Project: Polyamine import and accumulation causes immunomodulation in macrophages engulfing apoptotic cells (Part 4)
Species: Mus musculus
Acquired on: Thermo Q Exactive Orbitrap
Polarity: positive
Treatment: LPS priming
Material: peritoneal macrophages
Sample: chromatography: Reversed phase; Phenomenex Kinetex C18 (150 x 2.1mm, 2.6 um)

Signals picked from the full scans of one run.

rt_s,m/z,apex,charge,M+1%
228,98.014,1.3e6,-,-
228,167.012,4.5e7,1,5
228,167.998,1.4e7,-,-
228,195.993,1.3e7,-,-
228,130.522,1.3e7,1,4
228,94.046,1.1e7,-,-
228,108.023,7.0e6,1,6
228,116.524,5.9e6,-,-
228,165.983,5.8e6,1,5
228,140.951,3.5e6,-,-
228,137.037,3.4e6,-,-
228,149.988,2.8e6,-,-
228,91.006,2.4e6,-,-
228,102.533,2.4e6,-,-
228,100.012,2.2e6,-,-
228,99.014,2.2e6,-,-
228,181.977,1.7e6,-,-
228,89.009,1.7e6,-,-
228,168.998,1.5e6,-,-
228,123.046,1.4e6,-,-
228,193.006,1.3e6,-,-
229,122.547,9.3e7,-,-
229,109.522,2.1e7,-,-
229,102.536,1.6e7,-,-
229,208.039,1.1e7,1,7
229,123.049,8.8e6,-,-
229,90.526,7.5e6,-,-
229,312.942,5.5e6,1,11
229,174.999,4.4e6,2,14
229,125.986,4.4e6,-,-
229,104.031,4.3e6,-,-
229,125.530,4.2e6,-,-
229,180.044,2.9e6,-,-
229,124.544,2.1e6,-,-
229,271.915,1.9e6,-,-
229,126.972,1.7e6,-,-
229,161.494,1.6e6,-,-
229,119.014,1.5e6,-,-
229,99.532,1.3e6,-,-
229,139.018,1.6e7,1,4
229,205.017,1.3e7,1,6
229,109.524,3.8e6,-,-
229,97.992,2.9e6,-,-
229,163.990,2.7e6,-,-
229,178.990,1.6e6,-,-
229,110.020,9.0e8,-,-
229,182.985,1.6e8,1,4
229,154.990,1.3e8,-,-
229,110.522,8.6e7,-,-
229,89.507,7.7e7,-,-
229,98.512,5.9e7,-,-
229,109.023,5.7e7,1,2
229,130.533,3.1e7,-,-
229,224.011,2.6e7,1,7
229,138.995,1.8e7,1,3
229,328.914,1.1e7,-,-
229,141.958,1.0e7,-,-
229,180.989,9.5e6,1,5
229,152.995,7.7e6,-,-
229,68.994,5.4e6,-,-
229,88.510,4.0e6,-,-
229,180.022,3.8e6,-,-
229,175.492,2.9e6,2,19
229,131.035,2.8e6,-,-
229,287.888,2.3e6,-,-
229,117.028,2.3e6,-,-
229,129.536,2.0e6,-,-
229,318.885,1.7e6,-,-
229,137.987,1.7e6,-,-
229,326.919,1.6e6,-,-
229,119.026,1.3e6,-,-
229,83.061,2.7e8,1,5
229,196.016,2.8e7,1,4
229,213.982,1.1e7,1,6
229,90.009,4.5e6,-,-
229,99.014,3.8e6,-,-
229,97.515,3.8e6,-,-
229,97.969,2.2e6,-,-
229,486.959,1.9e6,-,-
229,194.021,1.7e6,-,-
229,77.999,1.5e6,-,-
229,222.016,1.4e6,-,-
230,481.980,1.6e6,1,33
230,90.007,1.5e6,-,-
231,346.008,7.7e6,1,10
231,84.058,1.7e6,-,-
231,83.061,2.3e8,-,-
232,282.909,8.2e6,-,-
232,83.061,2.2e8,-,-
234,83.061,1.9e8,-,-
236,90.507,1.4e6,-,-
237,68.994,2.2e6,-,-
238,174.953,2.6e6,-,-
239,83.061,1.7e8,-,-
239,172.956,9.7e6,1,4
239,318.886,3.1e6,1,10
239,215.979,2.7e6,-,-
239,155.990,2.0e6,-,-
239,115.017,1.4e6,-,-
239,76.040,5.6e6,1,2
239,155.993,4.5e6,-,-
239,74.097,3.4e6,-,-
239,212.011,1.4e6,-,-
240,90.009,1.4e6,-,-
240,328.914,1.4e7,1,10
240,287.888,2.9e6,1,8
240,110.017,2.4e6,-,-
240,153.993,2.1e6,-,-
240,110.017,1.8e6,-,-
240,326.919,1.6e6,-,-
240,81.521,1.6e6,-,-
240,90.507,1.4e6,-,-
241,83.061,1.4e8,-,-
242,200.995,4.8e6,1,5
242,110.017,1.5e6,-,-
242,313.928,1.3e6,-,-
244,83.061,1.2e8,-,-
245,83.061,1.1e8,-,-
246,227.982,2.8e6,-,-
247,98.512,1.7e7,-,-
247,83.061,9.4e7,-,-
248,199.987,1.6e7,1,3
248,304.891,2.4e6,-,-
249,171.993,5.5e6,1,4
251,169.977,5.6e6,-,-
251,276.896,1.4e6,-,-
251,279.018,2.1e6,-,-
253,98.512,2.4e7,-,-
255,158.961,1.0e7,-,-
255,186.956,3.2e6,-,-
256,113.964,2.3e7,-,-
259,159.969,9.5e6,-,-
260,89.507,6.3e6,-,-
260,113.964,2.5e7,-,-
262,98.512,3.1e7,-,-
262,159.969,1.1e7,-,-
262,89.507,5.9e6,-,-
265,98.512,3.0e7,-,-
265,83.061,2.4e7,-,-
265,89.507,4.5e6,-,-
265,72.082,1.7e6,-,-
268,83.061,2.1e7,-,-
271,113.964,2.2e7,-,-
271,159.969,1.2e7,-,-
271,110.020,3.1e7,-,-
271,98.512,2.8e7,-,-
272,98.512,2.3e7,-,-
272,83.061,1.7e7,-,-
272,89.507,3.1e6,-,-
272,159.969,1.3e7,-,-
275,110.020,2.4e7,-,-
275,159.969,1.4e7,-,-
276,98.512,2.4e7,-,-
277,110.020,2.2e7,-,-
284,98.513,1.7e7,-,-
285,159.969,1.2e7,-,-
287,159.969,1.1e7,-,-
296,83.061,1.5e7,-,-
296,76.040,5.9e6,-,-
298,159.969,9.4e6,-,-
300,83.061,1.6e7,-,-
300,76.040,5.7e6,-,-
